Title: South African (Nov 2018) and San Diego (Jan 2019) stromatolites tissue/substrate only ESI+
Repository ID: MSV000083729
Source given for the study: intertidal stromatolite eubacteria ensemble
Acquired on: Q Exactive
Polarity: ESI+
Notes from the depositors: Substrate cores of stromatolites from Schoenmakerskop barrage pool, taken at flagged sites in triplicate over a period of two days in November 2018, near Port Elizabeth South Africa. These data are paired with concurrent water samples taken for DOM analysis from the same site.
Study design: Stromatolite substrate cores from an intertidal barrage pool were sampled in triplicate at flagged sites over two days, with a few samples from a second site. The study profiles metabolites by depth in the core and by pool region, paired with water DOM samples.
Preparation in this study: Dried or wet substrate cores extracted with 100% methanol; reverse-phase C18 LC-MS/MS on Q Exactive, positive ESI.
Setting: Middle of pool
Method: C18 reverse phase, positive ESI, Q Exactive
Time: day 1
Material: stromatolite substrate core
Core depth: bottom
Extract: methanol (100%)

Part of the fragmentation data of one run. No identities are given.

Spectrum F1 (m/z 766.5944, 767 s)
679.527:100 766.592:38 692.559:30 91.870:7 340.355:5

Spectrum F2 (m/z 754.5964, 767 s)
667.527:100 754.591:53 680.555:30 696.572:12 667.422:8 398.953:4 257.112:4 453.509:4 326.119:4 667.640:3

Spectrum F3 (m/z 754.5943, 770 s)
667.527:100 754.593:52 680.560:36 696.576:9 236.149:5 392.345:5 88.989:3

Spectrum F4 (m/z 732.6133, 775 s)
446.384:100 732.613:84 645.507:13 144.102:7 162.113:5 236.151:2

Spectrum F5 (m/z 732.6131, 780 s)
446.384:100 732.614:74 645.508:17 144.102:6 162.113:4 658.542:3 85.101:2

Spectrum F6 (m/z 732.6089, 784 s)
446.384:100 732.612:97 645.506:32 144.102:8 658.541:6 162.113:5 113.060:3 85.028:3 461.499:2 236.150:2 493.659:2 377.268:2 571.201:2

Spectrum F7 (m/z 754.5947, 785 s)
667.527:100 754.595:36 680.558:30 392.350:3 442.838:3 243.173:3 174.865:3 130.046:2

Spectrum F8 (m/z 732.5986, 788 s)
446.384:100 645.506:51 658.541:11 144.102:6 162.113:5 113.060:4 85.029:4 236.152:3 645.606:2 363.253:2 649.071:2 362.247:2

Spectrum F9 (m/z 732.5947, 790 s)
446.384:100 645.507:68 658.536:16 113.060:6 144.102:6 162.113:5 363.254:3 85.029:3 236.149:2 423.905:2 729.496:2

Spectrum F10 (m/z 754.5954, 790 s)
667.527:100 754.596:38 680.559:38 634.216:3

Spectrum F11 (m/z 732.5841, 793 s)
645.507:100 446.384:84 658.539:19 144.102:5 113.059:5 363.250:5 162.113:5 446.446:4 85.028:3 341.267:3 245.258:2 252.001:2 91.869:2 226.045:2 97.101:2 560.450:2 224.140:2

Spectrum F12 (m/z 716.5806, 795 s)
629.512:100 716.579:44 642.542:44 91.869:3 364.300:2 347.227:2 116.055:2

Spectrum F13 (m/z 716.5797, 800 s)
629.511:100 716.579:46 642.541:41 550.037:4 522.786:4 299.104:3 159.867:3

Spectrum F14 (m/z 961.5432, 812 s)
539.242:100 561.225:16 893.550:13 619.229:8 615.255:6 98.870:4 510.192:4

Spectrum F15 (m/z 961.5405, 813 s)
539.241:100 561.222:18 893.546:13 769.044:5 392.136:4 410.750:4

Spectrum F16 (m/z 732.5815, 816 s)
645.506:100 446.384:75 658.539:17 689.296:7 243.845:7 416.071:6 86.871:6 91.863:6 333.037:5 148.051:5

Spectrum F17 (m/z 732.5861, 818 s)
645.507:100 732.596:87 446.383:74 658.538:20 113.060:8 674.419:6 711.270:6 282.721:5 357.114:5 161.172:5

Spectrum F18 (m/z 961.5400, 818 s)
539.242:100 561.223:14 893.550:12 619.230:6 471.941:4 507.547:4 458.183:3 138.993:3 87.119:3

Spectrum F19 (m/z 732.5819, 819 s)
645.507:100 446.384:73 658.537:19 113.060:10 438.660:7 88.977:4

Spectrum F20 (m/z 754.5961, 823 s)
667.527:100 754.595:40 680.558:31 696.579:16 236.149:12 144.102:3 472.369:3 459.388:3 651.535:3 365.064:2

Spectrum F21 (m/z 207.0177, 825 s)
115.964:100 133.975:23 184.002:11 165.991:9 116.972:6 156.991:6 165.113:3
